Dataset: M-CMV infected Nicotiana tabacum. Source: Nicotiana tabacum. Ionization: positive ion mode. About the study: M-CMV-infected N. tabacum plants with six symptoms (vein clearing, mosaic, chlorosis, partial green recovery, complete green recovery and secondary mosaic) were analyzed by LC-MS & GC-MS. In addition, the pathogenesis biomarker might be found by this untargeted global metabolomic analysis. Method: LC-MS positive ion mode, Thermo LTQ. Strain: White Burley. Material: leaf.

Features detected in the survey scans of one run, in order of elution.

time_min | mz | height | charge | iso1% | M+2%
2.78 | 510.3 | 1.9e4 | - | - | -
2.78 | 585.2 | 1.7e4 | - | - | -
2.78 | 498.3 | 1.7e4 | 1 | 37 | -
2.78 | 385.3 | 1.6e4 | - | - | -
2.78 | 230.3 | 1.6e4 | - | - | -
2.78 | 583.2 | 1.5e4 | - | - | -
2.78 | 349.3 | 1.5e4 | - | - | -
2.78 | 352.5 | 1.4e4 | - | - | -
2.78 | 538.2 | 1.2e4 | - | - | -
2.78 | 590.7 | 1.1e4 | - | - | -
2.78 | 408.4 | 1.1e4 | - | - | -
2.78 | 481.3 | 1.1e4 | - | - | -
2.78 | 478.1 | 6.1e4 | - | - | -
2.78 | 479.9 | 4.3e4 | - | - | -
2.78 | 320.9 | 4.0e4 | - | - | -
2.78 | 427.5 | 2.9e4 | - | - | -
2.78 | 651.2 | 2.4e4 | - | - | -
2.78 | 653.3 | 2.4e4 | - | - | -
2.78 | 464.1 | 2.2e4 | - | - | -
2.78 | 160.2 | 1.8e4 | - | - | -
2.78 | 329.5 | 1.7e4 | - | - | -
2.78 | 590.0 | 1.5e4 | - | - | -
2.78 | 642.0 | 1.5e4 | - | - | -
2.78 | 469.4 | 1.4e4 | - | - | -
2.79 | 419.4 | 4.8e4 | 1 | 29 | -
2.79 | 375.9 | 1.9e4 | - | - | -
2.79 | 326.3 | 1.2e4 | - | - | -
2.79 | 403.9 | 1.1e4 | - | - | -
2.80 | 287.1 | 3.7e4 | - | - | -
2.80 | 221.2 | 1.1e4 | - | - | -
2.81 | 282.2 | 3.2e4 | - | - | -
2.81 | 374.3 | 3.1e4 | - | - | -
2.81 | 379.3 | 1.8e4 | - | - | -
2.81 | 429.3 | 1.6e4 | - | - | -
2.81 | 283.2 | 1.6e4 | - | - | -
2.81 | 127.1 | 1.3e4 | - | - | -
2.81 | 226.1 | 1.3e4 | - | - | -
2.81 | 177.1 | 1.2e4 | - | - | -
2.81 | 324.2 | 1.2e4 | - | - | -
2.81 | 236.2 | 3.7e4 | - | - | -
